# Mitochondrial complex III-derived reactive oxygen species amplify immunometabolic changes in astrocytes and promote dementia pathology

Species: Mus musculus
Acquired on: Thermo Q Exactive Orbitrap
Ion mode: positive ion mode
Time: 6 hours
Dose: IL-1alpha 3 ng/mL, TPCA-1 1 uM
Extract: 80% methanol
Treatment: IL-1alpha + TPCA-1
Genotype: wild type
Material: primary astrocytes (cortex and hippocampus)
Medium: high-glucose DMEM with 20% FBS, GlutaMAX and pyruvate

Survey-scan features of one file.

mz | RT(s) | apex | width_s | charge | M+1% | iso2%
460.836 | 851 | 4.6e4 | 21 | - | - | -
496.959 | 851 | 3.7e4 | 12 | - | - | -
322.965 | 852 | 4.6e4 | 32 | - | - | -
263.087 | 854 | 1.5e5 | 13 | 1 | 10 | -
291.082 | 854 | 1.2e5 | 14 | - | - | -
191.139 | 854 | 9.3e4 | 20 | - | - | -
313.063 | 854 | 7.6e4 | 13 | - | - | -
412.894 | 855 | 3.5e4 | 48 | - | - | -
245.076 | 855 | 3.3e4 | 12 | - | - | -
271.053 | 858 | 5.0e4 | 12 | - | - | -
249.071 | 859 | 3.2e5 | 14 | 1 | 7 | -
212.953 | 859 | 8.5e4 | 13 | - | - | -
386.912 | 860 | 4.1e4 | 12 | - | - | -
262.897 | 860 | 3.2e4 | 8 | - | - | -
444.031 | 864 | 2.4e5 | 19 | - | - | -
190.971 | 864 | 1.6e5 | 14 | - | - | -
702.897 | 864 | 1.5e5 | 20 | 1 | 28 | 20
310.920 | 864 | 4.8e4 | 11 | - | - | -
772.902 | 864 | 4.1e4 | 11 | - | - | -
168.989 | 865 | 3.1e5 | 13 | - | - | -
604.920 | 865 | 2.9e5 | 18 | 1 | 26 | 18
528.941 | 865 | 9.6e4 | 20 | - | - | -
775.210 | 865 | 8.7e4 | 17 | 1 | 32 | -
674.926 | 865 | 4.4e4 | 11 | - | - | -
466.013 | 865 | 3.3e4 | 18 | - | - | -
794.884 | 865 | 3.1e4 | 9 | - | - | -
506.957 | 867 | 4.2e5 | 20 | - | - | -
506.943 | 867 | 3.4e5 | 15 | 1 | 28 | 20
524.954 | 867 | 1.9e5 | 16 | 1 | 15 | 16
564.997 | 867 | 1.6e5 | 14 | 1 | 25 | 15
626.903 | 867 | 1.3e5 | 18 | 1 | 22 | 18
210.016 | 867 | 1.2e5 | 13 | - | - | -
724.877 | 867 | 9.0e4 | 20 | - | - | -
541.981 | 867 | 6.6e4 | 16 | - | - | -
192.005 | 867 | 5.9e4 | 11 | - | - | -
569.952 | 867 | 4.0e4 | 20 | - | - | -
231.998 | 867 | 3.6e4 | 14 | - | - | -
522.931 | 867 | 3.4e4 | 18 | - | - | -
246.966 | 867 | 3.2e4 | 11 | - | - | -
150.979 | 867 | 2.9e4 | 9 | - | - | -
621.940 | 868 | 1.3e5 | 14 | 1 | 28 | 20
719.914 | 868 | 1.1e5 | 14 | 1 | 26 | 25
186.016 | 868 | 9.9e4 | 13 | - | - | -
990.913 | 868 | 5.5e4 | 13 | 1 | 37 | -
151.061 | 868 | 3.7e4 | 138 | - | - | -
445.034 | 868 | 3.7e4 | 17 | - | - | -
746.851 | 868 | 3.1e4 | 18 | - | - | -
540.997 | 868 | 2.9e4 | 13 | - | - | -
244.023 | 869 | 1.2e5 | 18 | - | - | -
241.154 | 869 | 5.0e4 | 294 | - | - | -
338.029 | 869 | 4.6e4 | 15 | - | - | -
277.031 | 869 | 3.5e4 | 22 | - | - | -
214.098 | 869 | 3.2e4 | 25 | - | - | -
176.961 | 869 | 3.2e4 | 14 | - | - | -
259.021 | 869 | 3.0e4 | 24 | - | - | -
599.978 | 869 | 2.9e4 | 14 | - | - | -
133.028 | 870 | 1.3e5 | 10 | - | - | -
252.976 | 870 | 7.6e4 | 11 | - | - | -
248.021 | 870 | 5.8e4 | 9 | - | - | -
617.064 | 870 | 4.3e4 | 11 | - | - | -
179.009 | 870 | 4.1e4 | 13 | - | - | -
137.983 | 872 | 1.5e5 | 13 | - | - | -
374.940 | 872 | 7.0e4 | 13 | - | - | -
278.909 | 872 | 6.3e4 | 24 | - | - | -
257.932 | 872 | 5.9e4 | 15 | - | - | -
431.890 | 872 | 5.6e4 | 15 | - | - | -
256.927 | 872 | 5.5e4 | 14 | - | - | -
379.895 | 872 | 3.2e4 | 14 | - | - | -
142.938 | 873 | 2.5e5 | 22 | - | - | -
300.973 | 873 | 7.5e4 | 23 | - | - | -
183.965 | 874 | 1.9e5 | 20 | - | - | -
262.887 | 874 | 9.3e4 | 19 | - | - | -
357.923 | 874 | 7.7e4 | 23 | - | - | -
253.046 | 874 | 5.4e4 | 13 | - | - | -
158.912 | 874 | 3.5e4 | 22 | - | - | -
436.845 | 874 | 2.9e4 | 13 | - | - | -
155.079 | 875 | 7.0e4 | 19 | - | - | -
414.872 | 875 | 4.0e4 | 22 | - | - | -
243.026 | 875 | 3.6e4 | 31 | - | - | -
164.920 | 877 | 3.6e4 | 14 | - | - | -
616.080 | 877 | 3.0e4 | 10 | - | - | -
318.892 | 877 | 3.0e4 | 23 | - | - | -
501.017 | 878 | 3.3e4 | 11 | - | - | -
117.074 | 879 | 6.6e4 | 28 | - | - | -
262.897 | 879 | 3.9e4 | 11 | - | - | -
470.270 | 879 | 3.2e4 | 23 | - | - | -
436.856 | 879 | 3.0e4 | 10 | - | - | -
115.086 | 881 | 3.2e5 | 32 | - | - | -
603.937 | 881 | 2.3e5 | 17 | 1 | 18 | 14
522.987 | 881 | 1.9e5 | 17 | 1 | 19 | -
505.974 | 881 | 1.5e5 | 18 | - | - | -
723.894 | 881 | 6.6e4 | 18 | - | - | -
821.860 | 881 | 3.1e4 | 8 | - | - | -
546.986 | 882 | 2.8e5 | 15 | 1 | 20 | 9
701.913 | 882 | 1.3e5 | 14 | - | - | -
507.960 | 882 | 9.0e4 | 18 | - | - | -
625.919 | 882 | 7.0e4 | 17 | - | - | -
527.940 | 883 | 5.7e4 | 18 | - | - | -
310.008 | 883 | 4.4e4 | 17 | - | - | -
233.149 | 883 | 3.1e4 | 23 | - | - | -
